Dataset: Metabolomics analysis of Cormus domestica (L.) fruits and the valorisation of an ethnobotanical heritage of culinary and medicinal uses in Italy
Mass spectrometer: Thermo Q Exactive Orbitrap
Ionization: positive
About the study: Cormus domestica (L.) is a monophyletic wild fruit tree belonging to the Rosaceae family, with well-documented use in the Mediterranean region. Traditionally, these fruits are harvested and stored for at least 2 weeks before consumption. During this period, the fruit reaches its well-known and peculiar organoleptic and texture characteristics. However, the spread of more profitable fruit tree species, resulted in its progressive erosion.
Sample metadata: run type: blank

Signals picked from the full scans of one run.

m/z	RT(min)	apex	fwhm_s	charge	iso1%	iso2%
105.963	3.05	1.5e6	2	-	-	-
96.953	3.05	1.4e6	2	-	-	-
297.872	3.05	1.3e6	2	-	-	-
294.875	3.05	1.3e6	3	-	-	-
129.030	3.05	1.3e6	4	-	-	-
163.965	3.05	1.2e6	5	-	-	-
292.877	3.05	1.1e6	3	-	-	-
131.975	3.05	1.1e6	2	-	-	-
118.967	3.05	1.1e6	2	-	-	-
171.959	3.05	1.1e6	5	-	-	-
163.987	3.05	1.1e6	5	-	-	-
117.980	3.05	9.7e5	2	-	-	-
107.960	3.05	9.6e5	1	-	-	-
127.964	3.05	9.5e5	2	-	-	-
242.880	3.05	8.6e5	3	-	-	-
244.878	3.05	8.5e5	3	-	-	-
302.877	3.05	8.0e5	3	-	-	-
130.963	3.05	7.8e5	3	-	-	-
304.875	3.05	7.6e5	3	-	-	-
269.910	3.05	7.2e5	3	-	-	-
146.944	3.05	6.9e5	2	-	-	-
139.963	3.05	6.7e5	6	-	-	-
162.950	3.05	6.6e5	5	-	-	-
107.971	3.05	6.6e5	2	-	-	-
152.969	3.05	6.5e5	5	-	-	-
134.958	3.05	6.4e5	5	-	-	-
109.958	3.05	6.3e5	4	-	-	-
139.988	3.05	6.2e5	2	-	-	-
98.961	3.05	5.5e5	4	-	-	-
80.939	3.05	5.4e5	4	-	-	-
98.950	3.05	5.1e5	4	-	-	-
104.107	3.05	4.4e5	7	-	-	-
100.932	3.05	4.4e5	5	-	-	-
108.926	3.05	4.2e5	4	-	-	-
98.959	3.05	3.8e5	4	-	-	-
161.914	3.05	3.7e5	4	-	-	-
88.968	3.05	3.6e5	5	-	-	-
86.952	3.05	3.3e5	3	-	-	-
192.976	3.05	3.3e5	4	-	-	-
179.978	3.05	3.1e5	4	-	-	-
165.987	3.05	2.9e5	3	-	-	-
159.962	3.09	2.0e6	2	-	-	-
180.979	3.09	1.9e6	1	-	-	-
150.951	3.09	1.6e6	1	-	-	-
178.963	3.09	1.1e6	2	-	-	-
186.958	3.09	8.8e5	2	-	-	-
153.007	3.09	4.3e5	15	-	-	-
94.065	3.09	3.5e5	404	-	-	-
194.975	3.09	3.0e5	4	-	-	-
141.951	3.12	1.9e6	1	-	-	-
173.977	3.12	1.8e6	1	-	-	-
180.979	3.12	1.6e6	1	-	-	-
159.962	3.12	1.5e6	1	-	-	-
150.951	3.12	1.3e6	1	-	-	-
125.986	3.12	1.2e6	3	-	-	-
139.039	3.14	7.3e5	8	-	-	-
94.955	3.14	1.9e6	1	-	-	-
127.034	3.14	1.3e6	2	-	-	-
105.954	3.14	1.2e6	2	-	-	-
105.963	3.14	1.0e6	1	-	-	-
163.060	3.14	6.9e5	276	-	-	-
86.952	3.14	3.1e5	4	-	-	-
167.070	3.14	3.0e5	57	-	-	-
148.976	3.16	9.7e5	44	-	-	-
240.180	3.23	2.8e5	83	-	-	-
136.112	3.25	9.4e5	59	-	-	-
231.084	3.25	2.9e5	37	-	-	-
139.039	3.27	7.2e5	7	-	-	-
139.039	3.29	6.4e5	2	-	-	-
135.101	3.29	4.0e5	36	-	-	-
180.102	3.31	2.8e5	42	-	-	-
139.039	3.38	6.8e5	11	-	-	-
261.131	3.54	5.5e5	18	-	-	-
199.057	3.56	3.6e5	34	-	-	-
153.052	3.56	4.2e5	52	-	-	-
139.039	3.58	6.4e5	16	-	-	-
275.110	3.62	3.6e5	11	-	-	-
174.149	3.65	3.3e5	39	-	-	-
197.078	3.70	3.5e5	53	-	-	-
214.180	3.71	5.8e5	15	-	-	-
153.007	3.75	2.9e5	4	-	-	-
139.039	3.78	6.5e5	13	-	-	-
155.070	3.83	3.2e5	2	-	-	-
162.950	3.86	6.5e5	6	-	-	-
164.947	3.86	5.5e5	6	-	-	-
107.960	3.86	5.2e5	5	-	-	-
164.977	3.86	3.8e5	351	-	-	-
155.070	3.86	3.7e5	10	-	-	-
130.923	3.87	2.8e5	5	-	-	-
141.951	3.87	2.6e6	2	-	-	-
162.991	3.87	2.4e6	73	-	-	-
180.979	3.87	2.0e6	2	-	-	-
159.961	3.87	1.3e6	3	-	-	-
150.951	3.87	1.2e6	2	-	-	-
182.978	3.87	8.5e5	2	-	-	-
178.963	3.87	8.2e5	4	-	-	-
129.030	3.87	8.0e5	4	-	-	-
166.964	3.87	7.5e5	2	-	-	-
155.029	3.87	6.8e5	5	-	-	-
189.980	3.87	5.9e5	3	-	-	-
182.985	3.87	5.4e5	5	-	-	-
186.958	3.87	5.0e5	5	-	-	-
190.979	3.87	4.8e5	5	-	-	-
96.962	3.87	4.1e5	5	-	-	-
179.978	3.87	3.1e5	5	-	-	-
188.954	3.87	2.8e5	3	-	-	-
100.932	3.88	3.0e5	9	-	-	-
103.955	3.90	2.2e6	4	-	-	-
96.953	3.90	1.3e6	5	-	-	-
131.975	3.90	1.1e6	3	-	-	-
169.960	3.90	8.9e5	5	-	-	-
127.964	3.90	7.0e5	4	-	-	-
328.900	3.90	6.7e5	2	-	-	-
325.903	3.90	6.6e5	2	-	-	-
154.955	3.90	4.5e5	58	-	-	-
271.909	3.90	4.4e5	3	-	-	-
109.959	3.90	4.1e5	3	-	-	-
117.980	3.90	4.1e5	3	-	-	-
123.983	3.90	3.7e5	4	-	-	-
139.988	3.90	3.6e5	3	-	-	-
86.952	3.90	3.6e5	18	-	-	-
104.107	3.90	3.2e5	39	-	-	-
98.961	3.90	2.8e5	4	-	-	-
121.987	3.91	1.1e6	3	-	-	-
123.964	3.91	2.5e6	4	-	-	-
167.963	3.91	1.6e6	5	-	-	-
145.990	3.91	1.2e6	9	-	-	-
132.983	3.91	1.2e6	5	-	-	-
105.954	3.91	1.0e6	5	-	-	-
105.963	3.91	8.6e5	4	-	-	-
130.963	3.91	5.7e5	5	-	-	-
165.988	3.91	4.2e5	5	-	-	-
139.963	3.91	4.1e5	8	-	-	-
252.973	3.91	3.9e5	5	-	-	-
88.968	3.91	3.4e5	17	-	-	-
148.976	3.93	7.1e5	72	-	-	-
319.136	3.95	6.6e5	8	-	-	-
156.102	3.96	6.7e5	4	-	-	-
333.115	3.96	6.1e5	8	-	-	-
188.128	3.96	3.5e5	33	-	-	-
196.094	3.96	8.2e5	3	-	-	-
174.112	3.96	5.5e5	4	-	-	-
328.160	3.96	5.1e5	8	-	-	-
169.046	3.96	3.7e5	46	-	-	-
173.977	3.99	2.4e6	3	-	-	-
148.953	3.99	2.1e6	2	-	-	-
157.963	3.99	2.1e6	3	-	-	-
146.980	3.99	2.1e6	2	-	-	-
141.951	3.99	1.7e6	3	-	-	-
180.979	3.99	1.4e6	2	-	-	-
159.962	3.99	1.0e6	2	-	-	-
150.951	3.99	9.0e5	2	-	-	-
136.076	3.99	4.7e5	351	-	-	-
156.081	4.00	8.7e5	27	-	-	-
139.039	4.01	5.5e5	4	-	-	-
167.067	4.03	5.4e5	57	-	-	-
305.157	4.03	6.6e5	5	-	-	-
328.160	4.04	5.7e5	5	-	-	-
300.201	4.04	5.1e5	13	-	-	-
314.181	4.04	4.7e5	5	-	-	-
283.175	4.04	4.0e5	14	-	-	-
319.136	4.04	7.2e5	4	-	-	-
333.115	4.06	7.5e5	4	-	-	-
139.039	4.06	5.4e5	2	-	-	-
173.985	4.09	2.6e6	9	-	-	-
139.039	4.10	5.6e5	3	-	-	-
158.117	4.10	4.3e5	188	-	-	-
182.115	4.11	5.1e5	3	-	-	-
160.133	4.11	3.6e5	4	-	-	-
139.039	4.17	5.6e5	6	-	-	-
120.055	4.20	3.3e5	146	-	-	-
169.086	4.22	1.1e6	106	-	-	-
273.094	4.22	5.0e5	6	-	-	-
173.985	4.24	2.0e6	10	-	-	-
268.139	4.24	2.9e5	5	-	-	-
191.067	4.26	5.1e5	37	-	-	-
171.099	4.26	1.8e6	26	-	-	-
149.117	4.27	3.8e5	21	-	-	-
327.201	4.34	4.0e5	6	-	-	-
344.228	4.34	1.3e6	6	-	-	-
193.083	4.34	1.0e6	32	-	-	-
372.186	4.34	1.0e6	6	1	16	-
349.183	4.34	9.9e5	6	-	-	-
363.162	4.34	9.5e5	6	-	-	-
358.207	4.34	9.1e5	6	-	-	-
139.039	4.34	5.8e5	10	-	-	-
377.141	4.35	1.2e6	6	1	16	-
216.159	4.37	4.6e5	36	-	-	-
173.985	4.41	2.0e6	14	-	-	-
139.039	4.41	5.2e5	4	-	-	-
155.070	4.41	4.5e5	41	-	-	-
256.190	4.42	2.8e5	17	-	-	-
172.169	4.49	5.4e5	14	-	-	-
139.039	4.49	4.9e5	5	-	-	-
150.128	4.50	5.7e5	25	-	-	-
128.107	4.50	4.0e5	20	-	-	-
183.102	4.50	1.1e6	131	-	-	-
205.083	4.50	4.2e5	23	-	-	-
228.159	4.52	3.9e5	25	-	-	-
165.091	4.54	5.6e5	41	-	-	-
